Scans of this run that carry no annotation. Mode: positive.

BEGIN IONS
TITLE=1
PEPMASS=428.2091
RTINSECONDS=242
70.0129 63
83.9958 22
101.0271 32
110.0286 85
116.0301 26
129.0626 19
155.0589 25
166.0284 31
183.1200 47
199.0822 25
207.0992 20
217.0931 62
226.1284 14
229.1326 14
235.0954 23
241.0891 21
252.0598 26
259.1156 20
266.1039 42
269.0873 100
270.0872 22
294.1035 15
296.1440 29
302.1286 40
314.1537 18
316.1270 20
325.1432 24
363.1650 55
366.1630 29
380.1611 98
380.6619 58
381.1615 18
391.1646 24
397.1561 61
398.1547 14
412.2002 19
END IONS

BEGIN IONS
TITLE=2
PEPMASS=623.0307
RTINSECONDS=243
110.0278 4
289.9253 4
331.9395 7
341.1684 4
351.9475 6
393.9598 17
413.9674 9
415.9617 8
455.9794 15
457.9793 4
475.9879 16
477.9837 31
478.9784 4
540.0027 77
541.0076 9
558.0153 29
623.0314 100
END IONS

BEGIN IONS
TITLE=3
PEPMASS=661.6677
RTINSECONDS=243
70.0128 8
110.0290 4
120.0393 19
147.0405 11
183.1179 5
195.0853 6
217.1060 4
227.0789 6
229.1300 7
235.0951 4
244.1062 63
245.1076 12
269.0870 13
278.1296 9
296.1436 10
341.1685 100
342.1701 19
343.1739 4
344.1700 4
363.1720 4
367.2205 6
380.1614 9
380.6641 4
395.2184 9
396.2212 4
397.1544 10
428.6925 4
471.2359 4
485.2353 10
485.7399 4
488.2435 4
526.2642 6
533.7620 7
573.3112 4
623.8146 7
632.8159 5
END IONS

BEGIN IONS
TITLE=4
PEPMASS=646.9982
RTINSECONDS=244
70.0127 11
101.0273 10
110.0282 9
120.0403 27
183.1185 10
195.0844 15
212.1155 13
216.0741 9
217.0569 9
226.0948 22
229.1320 18
235.0925 10
266.1044 24
278.1313 16
295.1577 11
296.1426 17
314.1208 13
315.1354 10
323.1548 22
331.1471 44
360.1785 12
363.1669 22
395.2190 14
419.7120 24
420.2109 10
428.2067 100
429.2095 20
468.2397 10
526.2640 10
558.2927 18
567.2944 17
607.8257 15
608.3287 10
616.8301 24
617.3331 17
628.2969 22
END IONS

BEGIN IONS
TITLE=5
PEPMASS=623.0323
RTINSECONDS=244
289.9240 5
331.9398 6
351.9485 5
393.9605 14
413.9679 13
415.9654 8
455.9804 12
475.9872 14
477.9844 27
540.0032 75
541.0056 9
558.0143 25
623.0320 100
END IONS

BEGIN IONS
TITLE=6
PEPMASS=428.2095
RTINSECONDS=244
70.0130 65
83.9955 22
101.0265 39
110.0285 96
116.0297 19
129.0632 18
155.0586 18
166.0303 21
183.1182 37
199.0792 19
207.0995 22
217.0925 71
218.0965 13
226.1328 21
235.0961 31
241.0896 16
252.0589 24
259.1141 22
266.1051 45
269.0861 86
270.0922 13
296.1426 30
302.1299 35
314.1519 21
315.1323 13
316.1236 20
325.1425 13
363.1640 55
364.1667 11
366.1628 25
380.1615 100
380.6609 30
381.1642 14
391.1632 38
397.1543 72
398.1585 16
END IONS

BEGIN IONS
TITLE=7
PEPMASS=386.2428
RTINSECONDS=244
70.0130 24
74.0088 4
83.9957 12
86.0496 5
101.0272 17
110.0282 100
111.0323 6
120.0253 8
121.0605 4
155.0590 36
166.0300 8
199.0781 5
207.0974 14
209.0682 4
217.0916 12
219.0816 5
235.0955 20
236.0980 4
237.1025 11
248.0879 4
249.0764 18
249.1636 6
259.1165 17
266.1041 52
267.1064 5
296.1395 4
300.1252 6
301.1369 4
302.1439 4
315.1395 7
318.1371 5
345.1535 7
346.1385 8
350.2197 4
363.1665 12
368.2299 9
END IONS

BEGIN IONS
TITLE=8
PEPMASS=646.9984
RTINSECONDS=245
70.0129 17
104.0078 14
110.0300 15
120.0403 47
183.1181 12
195.0829 20
212.1144 20
217.0568 12
226.0948 28
229.1308 12
266.1046 32
278.1316 19
295.1553 11
296.1457 19
315.1341 12
323.1556 25
331.1465 50
337.0906 13
360.1809 11
363.1646 27
395.2159 21
405.7128 21
419.7125 38
420.2135 18
428.2055 100
429.2084 34
468.2431 21
500.2342 12
558.2896 25
567.2937 19
573.3119 14
607.8265 15
608.3238 15
616.8361 29
617.3359 21
628.2942 20
END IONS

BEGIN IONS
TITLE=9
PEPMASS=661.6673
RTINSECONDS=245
70.0130 8
104.0083 4
120.0400 19
147.0402 14
183.1188 5
195.0838 5
227.0781 4
229.1303 8
235.0954 3
244.1073 61
245.1063 10
252.0592 3
269.0859 16
278.1318 8
296.1428 9
341.1686 100
342.1715 21
344.1710 4
351.1894 4
363.1665 6
367.2243 4
377.2062 4
380.1638 9
395.2191 11
397.1525 9
471.2385 4
485.2340 7
485.7394 7
486.2351 4
526.2651 6
533.7641 5
573.3104 4
623.8103 6
624.3099 5
632.8203 6
659.3381 4
END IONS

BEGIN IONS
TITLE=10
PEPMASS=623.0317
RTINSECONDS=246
289.9263 5
331.9388 9
351.9469 5
353.9416 4
393.9590 15
413.9672 9
415.9641 13
455.9790 14
457.9745 5
475.9874 15
477.9832 32
478.9839 4
540.0018 81
541.0037 8
558.0143 29
559.0161 5
623.0328 100
END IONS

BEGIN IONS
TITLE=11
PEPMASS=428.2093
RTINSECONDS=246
70.0129 70
83.9959 16
84.0316 13
101.0265 38
104.0085 17
110.0291 91
116.0297 18
129.0644 22
155.0589 14
166.0293 23
183.1193 22
196.0598 12
199.0786 13
207.0982 19
208.0820 13
217.0942 67
221.0775 14
235.0963 39
241.0921 15
252.0600 18
266.1062 39
269.0872 100
270.0857 20
294.1035 20
296.1448 36
302.1278 44
325.1420 14
363.1667 43
366.1623 29
366.6673 12
380.1627 75
380.6654 40
381.1629 18
391.1564 25
397.1568 73
398.1569 18
END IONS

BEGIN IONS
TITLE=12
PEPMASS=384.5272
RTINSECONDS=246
70.0128 40
71.0171 10
83.9953 16
86.0491 15
101.0266 29
110.0284 99
111.0329 11
120.0243 24
155.0587 70
166.0271 14
183.1192 27
199.0818 18
207.0962 25
217.0932 38
231.1535 9
235.0951 43
237.1018 23
238.1073 12
248.0985 10
249.0784 18
249.1624 18
259.1146 51
266.1026 100
267.1064 25
296.1432 15
297.1422 9
301.1426 11
314.1597 10
315.1375 38
322.2238 10
345.1578 12
354.6573 9
363.1677 60
363.6678 10
364.1706 16
368.2311 23
END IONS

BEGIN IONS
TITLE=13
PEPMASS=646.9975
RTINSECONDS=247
104.0091 11
110.0283 12
120.0398 39
195.0852 13
212.1132 13
226.0944 20
229.1304 15
266.1037 19
278.1318 19
296.1420 18
314.1193 10
315.1378 15
323.1576 27
331.1466 40
332.1459 9
360.1770 9
363.1654 22
377.2085 11
395.2199 15
405.7106 11
406.2158 10
419.7124 21
420.2149 13
428.2063 100
429.2087 19
468.2381 10
526.2678 13
558.2899 13
567.2934 14
567.7944 11
573.3113 11
607.8246 15
608.3262 9
616.8331 24
617.3314 15
628.2939 14
END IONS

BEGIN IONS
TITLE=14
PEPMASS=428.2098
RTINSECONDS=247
70.0130 71
83.9956 26
86.0488 14
101.0264 47
110.0284 97
116.0294 23
129.0631 28
155.0589 29
166.0274 30
183.1195 35
196.0627 16
199.0785 21
207.0977 18
217.0942 85
226.0980 14
226.1306 25
235.0952 27
241.0891 24
252.0586 23
259.1139 22
266.1057 42
269.0876 88
270.0899 15
296.1419 31
302.1299 47
314.1530 17
316.1273 20
363.1650 52
364.1686 15
366.1627 35
366.6672 15
380.1592 100
380.6636 39
391.1641 32
397.1553 83
398.1577 24
END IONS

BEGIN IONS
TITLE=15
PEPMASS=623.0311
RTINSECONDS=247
289.9260 4
331.9403 8
351.9473 4
353.9424 5
393.9599 15
413.9670 10
415.9628 10
455.9799 15
457.9740 4
475.9883 18
477.9821 31
540.0031 80
541.0085 8
558.0145 30
623.0325 100
END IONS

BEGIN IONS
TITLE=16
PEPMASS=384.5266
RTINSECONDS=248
70.0134 44
83.9961 20
86.0483 13
101.0259 44
102.0110 7
110.0289 100
116.0292 15
129.0655 12
155.0584 55
166.0298 12
181.0676 7
183.1178 21
199.0799 18
207.0965 10
209.0648 8
211.1153 13
217.0940 33
235.0953 36
237.0998 24
238.1071 8
249.0750 25
252.1279 7
259.1155 44
266.1045 88
267.1057 13
296.1404 13
301.1385 18
314.1558 14
315.1356 34
328.1197 7
345.1553 10
346.1445 9
358.1502 10
363.1647 56
363.6674 9
364.1669 7
END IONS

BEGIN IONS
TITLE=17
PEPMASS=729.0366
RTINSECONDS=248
70.0129 11
118.0458 11
120.0406 45
205.0912 49
212.1138 19
226.0943 28
227.0815 11
229.1313 27
244.1062 16
269.0870 12
278.1346 11
285.0844 13
295.1592 15
296.1487 18
314.1544 12
323.1552 46
324.1606 11
341.1701 13
344.1675 15
388.1606 17
395.2177 14
410.1925 25
413.1502 13
428.2029 11
430.2217 23
485.2317 18
493.2347 25
526.2642 18
527.2776 100
528.2819 31
542.2607 12
631.8102 13
673.3469 16
674.3510 16
681.8434 11
690.3456 15
END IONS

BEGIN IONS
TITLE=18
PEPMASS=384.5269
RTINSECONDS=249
70.0125 40
83.9960 21
86.0474 11
101.0273 32
110.0285 85
116.0311 7
138.0292 7
155.0585 49
156.0605 8
181.0660 8
183.1186 16
199.0756 12
207.0969 23
209.0639 9
211.1195 8
217.0948 35
226.1353 7
235.0950 45
237.1013 22
241.1086 8
249.0747 27
251.0999 10
252.1199 8
259.1149 51
266.1050 100
267.1068 12
296.1454 16
300.1274 8
301.1383 15
315.1371 30
335.1669 8
340.6526 9
345.1521 7
363.1663 61
363.6686 12
364.1713 13
END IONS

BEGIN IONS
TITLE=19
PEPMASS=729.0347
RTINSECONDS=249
70.0128 14
116.0286 11
118.0445 15
120.0396 32
159.0781 13
205.0923 41
212.1155 16
226.0938 38
229.1292 24
245.1091 14
269.0858 13
295.1596 16
296.1441 26
313.1362 15
314.1605 11
323.1556 48
324.1593 12
341.1711 13
342.1673 15
344.1705 17
363.1631 16
388.1632 16
392.1814 11
395.2206 24
410.1939 18
413.1516 12
428.2007 18
430.2234 28
493.2332 13
526.2675 14
527.2783 100
528.2828 38
541.7605 12
542.2559 12
673.3405 13
690.3499 17
END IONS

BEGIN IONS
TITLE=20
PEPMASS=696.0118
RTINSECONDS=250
70.0128 11
86.0513 8
104.0090 9
110.0282 10
115.0447 9
120.0399 38
129.0642 8
195.0838 12
211.1154 8
212.1150 10
217.0565 11
226.0963 13
229.1299 25
244.1082 10
269.0860 10
278.1286 17
296.1407 10
314.1178 12
314.1526 9
323.1574 25
331.1458 31
363.1686 11
377.2117 10
380.1597 11
388.1554 14
395.2206 11
428.2061 100
429.2124 16
485.2389 9
493.2322 17
526.2675 9
527.2777 8
541.7664 10
673.3361 13
690.3459 9
690.8436 8
END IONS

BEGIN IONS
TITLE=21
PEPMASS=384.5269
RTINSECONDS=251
70.0126 51
83.9943 14
86.0469 8
101.0263 43
110.0285 100
111.0357 8
138.0311 6
155.0587 54
166.0284 11
183.1202 28
199.0783 10
207.0972 24
208.0774 7
209.0632 8
211.1187 11
217.0921 29
219.0848 6
235.0959 41
237.1038 16
238.1008 8
249.0773 21
252.1223 8
253.1187 6
259.1153 64
266.1061 71
267.1074 13
294.1057 7
296.1417 15
301.1371 14
314.1537 8
315.1367 28
341.1782 5
345.1532 11
346.1370 6
352.2414 5
363.1664 37
END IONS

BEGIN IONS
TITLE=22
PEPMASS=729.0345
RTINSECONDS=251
70.0132 12
104.0096 13
116.0287 10
120.0415 22
195.0847 20
205.0929 39
212.1144 18
226.0926 17
229.1325 24
278.1307 14
296.1443 13
323.1559 45
341.1640 11
363.1694 10
367.2220 13
380.1627 10
380.6599 10
388.1595 11
395.2189 18
398.1598 13
410.1963 21
430.2213 28
485.2346 13
493.2316 18
514.2836 10
526.2728 12
527.2784 100
528.2795 26
542.2635 10
573.3121 14
632.3112 11
632.8137 10
641.3130 16
673.3453 15
674.3522 12
690.3484 19
END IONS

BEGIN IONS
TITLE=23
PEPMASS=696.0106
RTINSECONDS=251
70.0139 14
116.0306 17
120.0397 40
195.0848 14
198.0962 8
211.1170 11
212.1133 9
217.0562 12
217.1003 10
226.0948 20
229.1308 22
244.1076 9
245.1112 9
266.1014 8
278.1319 12
296.1453 14
314.1264 9
323.1581 23
331.1465 30
341.1720 10
360.1819 9
363.1638 13
367.2254 11
388.1584 15
395.2183 15
397.1559 12
410.1924 9
411.1780 10
413.1484 8
428.2047 100
429.2108 31
473.2606 9
493.2354 18
493.7390 9
631.8104 9
690.3416 11
END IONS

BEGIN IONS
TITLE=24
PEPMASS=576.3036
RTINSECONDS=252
70.0127 21
110.0284 31
116.0292 38
120.0396 40
155.0610 11
183.1192 30
195.0847 12
211.1184 46
213.0972 96
214.1031 24
217.0936 57
223.1307 50
229.1310 33
235.0938 11
251.1292 69
252.1290 19
262.1209 13
266.1057 31
278.1329 21
296.1397 15
314.1549 100
315.1525 13
326.1926 35
339.1877 10
363.1653 41
395.2193 14
405.7156 17
419.7116 33
420.2130 10
461.2778 16
468.2410 21
500.2314 16
567.2971 18
573.3164 35
574.3224 17
576.3069 12
END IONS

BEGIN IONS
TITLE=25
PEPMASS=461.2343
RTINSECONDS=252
70.0132 62
72.0287 24
83.9956 25
86.0472 23
101.0263 31
110.0292 94
116.0292 41
129.0632 32
155.0580 46
166.0280 24
171.0811 29
183.1201 39
201.0932 21
217.0945 26
223.1295 23
229.1293 21
235.0891 20
244.1064 23
249.0731 19
252.1156 21
266.1090 36
269.0863 66
278.1281 35
296.1465 31
302.1287 38
363.1641 46
365.1912 45
380.1617 100
380.6637 64
381.1674 26
391.1660 24
395.2214 34
396.2169 19
397.1523 62
428.6939 26
429.1975 29
END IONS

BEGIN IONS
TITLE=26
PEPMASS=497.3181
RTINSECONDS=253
70.0120 10
74.0086 15
83.9980 7
84.0336 8
95.0403 8
102.0101 11
107.0440 7
110.0311 15
116.0295 8
120.0257 41
121.0608 33
129.0629 11
130.0326 7
135.0792 34
136.0383 9
147.0814 19
149.0979 9
155.0562 10
161.0967 12
206.0724 16
222.1034 8
241.1757 8
259.1848 27
266.1060 10
277.1966 100
278.2000 21
332.2442 10
350.2544 33
360.2453 10
378.2531 57
379.2583 15
396.2650 66
397.2660 10
451.0695 8
479.3076 25
480.3120 8
END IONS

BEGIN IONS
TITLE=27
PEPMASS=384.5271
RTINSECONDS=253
70.0143 42
71.0166 8
83.9958 22
86.0499 7
101.0257 35
110.0291 100
155.0581 43
156.0598 8
181.0673 8
183.1202 27
199.0835 11
207.0963 17
208.0797 7
210.0712 8
217.0925 39
226.0944 9
233.0792 10
235.0956 35
237.1039 20
238.1047 7
248.0952 7
249.0757 28
251.1064 9
252.1242 7
259.1157 58
266.1045 94
267.1099 13
294.1036 7
296.1410 18
301.1397 18
314.1550 17
315.1386 31
345.1507 7
363.1664 55
363.6664 8
364.1703 11
END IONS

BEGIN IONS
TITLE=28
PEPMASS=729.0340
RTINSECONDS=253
70.0131 20
116.0290 16
120.0393 30
200.1107 13
205.0907 47
212.1138 22
217.1074 12
226.0928 26
229.1294 14
245.1019 15
278.1296 24
295.1577 13
323.1549 39
324.1566 10
341.1699 17
344.1679 12
351.1892 12
367.2233 11
380.1626 12
388.1596 14
395.2167 18
410.1945 13
413.1490 11
413.2009 19
430.2217 34
485.2350 15
493.2312 15
526.2651 22
527.2786 100
528.2848 25
541.7589 15
542.2670 17
573.3141 16
682.3440 12
690.3524 14
690.8544 12
END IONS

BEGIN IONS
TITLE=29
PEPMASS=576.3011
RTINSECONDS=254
70.0129 20
110.0279 34
116.0293 27
120.0398 28
129.0629 9
155.0575 13
183.1209 43
184.1225 11
211.1178 57
212.1183 10
213.0971 100
214.1012 9
217.0937 38
223.1309 42
229.1308 42
234.1286 9
235.0977 13
249.0772 12
251.1283 57
259.1137 12
266.1051 32
278.1305 19
296.1433 15
314.1537 91
315.1523 18
326.1937 43
339.1874 12
363.1643 46
395.2204 12
419.7128 16
420.2116 13
461.2826 12
468.2408 13
500.2285 14
573.3095 23
574.3118 14
END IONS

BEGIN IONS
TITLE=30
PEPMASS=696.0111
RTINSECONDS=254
70.0125 16
104.0089 14
120.0404 24
183.1176 12
195.0845 16
197.1002 13
212.1142 20
217.0548 13
226.0936 17
229.1295 23
234.0845 11
235.0921 9
244.1060 13
266.1029 11
269.0858 19
278.1320 19
296.1379 16
313.1437 10
314.1212 12
314.1533 15
323.1574 33
331.1461 43
332.1469 13
341.1713 10
367.2236 17
395.2171 19
428.2063 100
429.2105 29
493.2374 12
493.7355 10
541.7571 13
542.2581 12
573.3146 12
641.3203 14
690.3397 16
690.8491 14
END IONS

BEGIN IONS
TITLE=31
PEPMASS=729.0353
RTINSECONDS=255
116.0304 16
120.0412 31
183.1178 15
200.1146 13
205.0924 45
206.0962 13
211.1183 15
212.1128 36
226.0951 27
229.1297 26
244.1075 15
296.1413 18
323.1575 53
341.1697 17
388.1564 15
395.2191 20
410.1979 22
430.2225 37
431.2293 13
485.2310 24
493.2294 18
514.2889 18
526.2626 13
527.2764 100
528.2783 28
542.2673 16
573.3102 14
575.5049 16
631.8088 14
640.8163 18
673.3361 26
674.3561 19
681.3458 15
682.3489 13
690.3431 17
690.8551 16
END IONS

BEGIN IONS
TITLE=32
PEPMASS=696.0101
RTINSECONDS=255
70.0135 13
110.0301 6
120.0398 28
129.0647 11
195.0835 11
212.1122 10
217.0986 6
226.0926 12
229.1305 14
234.0865 6
235.0930 6
244.1047 8
278.1276 12
296.1448 13
314.1200 6
314.1533 7
315.1449 8
323.1564 16
331.1476 21
341.1687 6
363.1601 6
395.2184 14
411.1775 7
413.1451 8
428.2056 100
429.2038 19
485.7325 8
493.2352 13
493.7292 9
526.2648 8
542.2689 9
575.2800 7
640.8149 10
645.3561 6
681.3470 9
690.3473 10
END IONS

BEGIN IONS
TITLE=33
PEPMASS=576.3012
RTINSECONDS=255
70.0138 17
110.0285 28
116.0293 19
120.0404 27
129.0641 15
155.0589 23
183.1202 36
187.0767 12
211.1188 61
213.0974 92
214.1012 10
217.0933 50
223.1318 57
229.1296 27
235.0970 30
249.0765 11
251.1286 53
252.1252 12
266.1054 53
278.1316 14
314.1555 100
315.1549 23
326.1910 41
337.0922 11
363.1653 42
391.1620 11
405.7111 13
419.7135 35
420.2133 14
461.2875 11
462.2823 10
468.2441 10
468.7399 9
500.2330 22
573.3131 22
576.2992 21
END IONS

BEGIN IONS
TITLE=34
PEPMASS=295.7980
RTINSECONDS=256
70.0146 16
84.0325 11
98.9326 5
106.0197 5
109.0597 7
110.0286 100
111.0314 9
111.0489 5
116.0280 31
116.9440 10
120.0053 6
120.0428 37
123.0125 6
123.0745 5
129.0642 15
135.0789 7
155.0565 5
161.0981 5
167.0874 6
168.0816 16
175.0674 8
176.9591 6
179.0625 8
181.1045 11
186.0990 8
194.9735 6
202.0803 10
220.1015 9
231.1034 9
232.0939 6
237.0857 7
240.1050 8
249.1092 6
254.1288 7
266.1460 7
274.1338 15
END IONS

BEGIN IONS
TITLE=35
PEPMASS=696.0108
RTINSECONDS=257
70.0133 11
101.0257 8
110.0288 14
120.0384 18
173.0947 7
195.0837 13
205.0962 8
212.1112 14
226.0932 14
229.1305 12
244.1112 7
245.1061 7
269.0866 10
278.1319 14
296.1402 9
323.1575 35
331.1460 37
332.1521 11
341.1698 9
363.1662 10
367.2202 8
388.1592 18
395.2188 8
411.1786 9
428.2060 100
429.2105 21
430.2153 8
493.2353 9
526.2634 10
533.7667 7
541.7580 9
542.2625 11
575.2826 10
640.8126 8
641.3206 7
690.3612 12
END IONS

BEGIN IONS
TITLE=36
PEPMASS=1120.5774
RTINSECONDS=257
70.0140 2
116.0313 1
120.0395 3
169.1025 1
183.1194 3
217.1104 2
227.0757 1
229.1289 2
230.0973 2
245.0991 3
323.1640 1
326.1980 2
338.2142 4
341.1665 2
342.1720 2
344.1599 2
365.2079 8
366.2082 4
383.2128 1
391.2264 1
428.2079 3
473.2480 2
480.2735 11
481.2783 10
482.2775 2
502.2598 2
527.2843 2
528.2736 2
583.3282 3
610.3556 2
627.3694 2
724.4033 2
726.4190 2
839.4355 1
926.5014 5
1120.5809 100
END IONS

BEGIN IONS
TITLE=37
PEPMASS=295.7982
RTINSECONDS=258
70.0129 29
83.0121 5
84.0315 6
85.0385 5
92.9985 7
110.0285 100
111.0292 5
116.0288 23
116.9463 7
120.0393 34
129.0628 6
139.0853 6
155.0648 11
165.0558 10
182.0811 15
184.0801 5
186.0992 7
194.9716 17
195.0479 5
203.0976 7
211.0868 6
212.9901 7
217.1044 7
226.1046 6
230.1244 5
240.1135 7
248.1299 13
249.1114 8
252.9513 5
258.1222 9
266.1402 18
274.1349 7
277.1552 7
END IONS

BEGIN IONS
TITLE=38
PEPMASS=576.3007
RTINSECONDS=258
70.0122 26
86.0488 17
101.0242 12
110.0291 50
116.0298 31
120.0400 31
129.0597 13
155.0601 22
183.1190 35
207.0983 12
211.1167 60
213.0975 88
214.1051 11
215.1121 13
217.0924 62
223.1300 65
229.1314 32
235.0959 19
245.1071 13
251.1286 71
259.1127 18
266.1044 50
278.1268 11
296.1386 18
314.1552 100
315.1522 33
326.1937 66
363.1682 51
391.1623 11
395.2223 12
405.7097 13
419.7077 22
461.2779 18
505.2260 12
527.2743 13
573.3115 30
END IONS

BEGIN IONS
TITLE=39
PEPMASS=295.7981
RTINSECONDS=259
70.0138 23
84.0322 7
93.0000 7
110.0289 100
111.0475 8
115.0425 6
116.0284 42
116.9443 10
120.0409 33
121.0432 6
123.0045 6
123.0404 6
123.0797 9
129.0634 8
134.9577 9
138.0322 7
155.0595 11
168.0836 9
176.9582 7
181.1017 9
193.0960 8
220.1086 6
221.1104 11
237.0938 6
240.1054 12
249.1088 7
253.9516 6
258.1214 6
266.1453 20
274.1312 8
286.1319 6
292.9685 10
293.1375 6
END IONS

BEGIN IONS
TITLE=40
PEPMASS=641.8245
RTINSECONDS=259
116.0296 18
120.0392 23
129.0620 11
198.0982 11
207.0977 11
217.0930 54
226.0966 16
229.1311 21
235.0964 14
241.0914 10
244.1096 9
266.1065 16
269.0873 11
278.1297 13
296.1422 12
314.1552 100
315.1578 30
323.1535 9
331.1477 19
333.1534 10
363.1652 39
380.1619 15
380.6610 12
397.1545 19
420.2128 11
428.2082 36
429.2071 14
472.2345 22
485.2343 14
485.7354 10
567.7942 9
573.3231 14
607.8264 13
608.3287 9
616.8290 12
641.8240 15
END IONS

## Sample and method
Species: Xenorhabdus hominickii
MS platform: impact HD
Study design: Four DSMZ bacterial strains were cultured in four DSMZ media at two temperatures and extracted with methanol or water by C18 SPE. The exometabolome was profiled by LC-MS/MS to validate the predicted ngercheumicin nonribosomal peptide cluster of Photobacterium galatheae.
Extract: methanol
Setting: growth temperature 28 C
Medium: DSMZ medium 535
Strain: DSM 17903
Dataset: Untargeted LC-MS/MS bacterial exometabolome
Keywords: Natural products
